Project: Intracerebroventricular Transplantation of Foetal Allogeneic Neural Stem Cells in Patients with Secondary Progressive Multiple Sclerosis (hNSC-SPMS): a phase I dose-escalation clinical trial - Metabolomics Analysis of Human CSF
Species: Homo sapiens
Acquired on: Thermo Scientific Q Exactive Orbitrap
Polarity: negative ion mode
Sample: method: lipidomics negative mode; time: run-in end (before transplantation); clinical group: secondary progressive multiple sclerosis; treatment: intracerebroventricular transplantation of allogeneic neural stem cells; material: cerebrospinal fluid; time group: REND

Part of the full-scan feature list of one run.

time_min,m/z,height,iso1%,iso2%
2.01,137.0264,4.3e4,-,-
2.01,367.2133,3.9e4,-,-
2.01,388.2835,3.7e4,-,-
2.01,312.4963,3.6e4,-,-
2.01,296.5089,3.4e4,-,-
2.01,523.1349,3.4e4,40,-
2.01,397.0663,3.0e4,-,-
2.01,148.8203,2.9e4,-,-
2.01,296.5177,2.2e4,-,-
2.01,281.0160,1.9e4,-,-
2.01,434.0120,1.5e4,-,-
2.01,343.0525,1.5e4,-,-
2.01,270.2523,1.2e4,-,-
2.02,353.2008,9.4e4,19,-
2.02,313.6586,6.5e4,-,-
2.02,297.5828,5.6e4,-,-
2.02,479.1085,4.6e4,-,-
2.02,221.1544,2.5e4,-,-
2.02,351.0524,2.0e4,-,-
2.02,281.1874,1.9e4,-,-
2.02,185.0924,1.9e4,-,-
2.02,251.1402,1.8e4,-,-
2.02,232.1091,1.4e4,-,-
2.03,216.1237,2.5e4,-,-
2.03,191.0933,1.4e4,-,-
2.04,206.1627,3.5e4,-,-
2.04,213.1240,2.3e4,-,-
2.04,525.0411,1.5e4,-,-
2.04,156.1019,1.2e4,-,-
2.04,264.1356,1.2e4,-,-
2.04,205.1593,1.1e5,-,-
2.04,397.2261,3.8e4,-,-
2.04,441.2526,2.1e4,-,-
2.04,231.1430,1.3e4,-,-
2.05,291.2005,5.9e4,26,-
2.05,229.1442,1.6e4,-,-
2.05,377.0398,1.6e4,-,-
2.05,146.0713,1.6e4,-,-
2.05,168.0770,1.3e4,-,-
2.05,581.1041,1.2e4,-,-
2.06,157.0609,2.0e4,-,-
2.06,321.2107,2.7e4,-,-
2.06,174.0013,1.5e4,-,-
2.06,226.1195,1.1e4,-,-
2.06,451.0246,1.1e4,-,-
2.07,329.0735,1.9e4,-,-
2.07,295.2281,1.7e4,-,-
2.07,247.1703,1.7e4,-,-
2.07,235.1087,1.4e4,-,-
2.07,197.1178,1.2e4,-,-
2.07,194.9812,1.1e4,-,-
2.07,235.1198,1.0e4,-,-
2.08,239.2015,2.5e4,-,-
2.08,238.9897,1.4e4,-,-
2.08,315.0219,2.2e4,-,-
2.08,525.0595,1.7e4,-,-
2.08,144.0655,1.7e4,-,-
2.08,222.9766,1.6e4,-,-
2.08,490.9987,1.2e4,-,-
2.09,421.1875,1.5e4,-,-
2.10,421.2271,3.4e4,-,-
2.10,253.1558,1.9e4,-,-
2.10,205.1089,1.8e4,-,-
2.10,313.2385,1.4e4,-,-
2.10,187.0970,1.4e4,-,-
2.10,133.0396,1.1e4,-,-
2.10,554.3468,4.3e4,-,-
2.10,323.1901,3.9e4,-,-
2.10,510.0104,1.5e4,-,-
2.10,335.1901,1.4e4,-,-
2.10,263.1403,1.0e4,-,-
2.10,488.1088,9.8e3,-,-
2.10,180.1135,9.8e3,-,-
2.11,259.1192,3.7e4,-,-
2.11,473.2829,3.3e4,-,-
2.11,301.1670,1.4e4,-,-
2.11,129.0545,1.1e4,-,-
2.12,187.1333,1.1e4,-,-
2.13,223.1085,1.3e4,-,-
2.13,192.0773,1.2e4,-,-
2.13,573.0909,3.0e4,-,-
2.13,186.1129,2.8e4,-,-
2.14,327.0944,1.9e4,-,-
2.14,429.3332,1.8e4,-,-
2.14,241.1194,1.7e4,-,-
2.14,213.1242,1.6e4,-,-
2.14,238.1559,1.3e4,-,-
2.14,233.1294,1.2e4,-,-
2.15,407.1872,2.4e4,-,-
2.15,580.3626,1.9e4,-,-
2.15,156.1020,1.3e4,-,-
2.15,126.0548,1.1e4,-,-
2.15,600.1101,2.1e4,-,-
2.15,257.2397,2.0e4,-,-
2.15,435.0658,1.9e4,-,-
2.15,307.1945,1.7e4,-,-
2.15,232.1091,1.0e4,-,-
2.16,322.1777,1.2e4,-,-
2.17,635.0369,4.7e4,52,83
2.17,200.1287,1.7e4,-,-
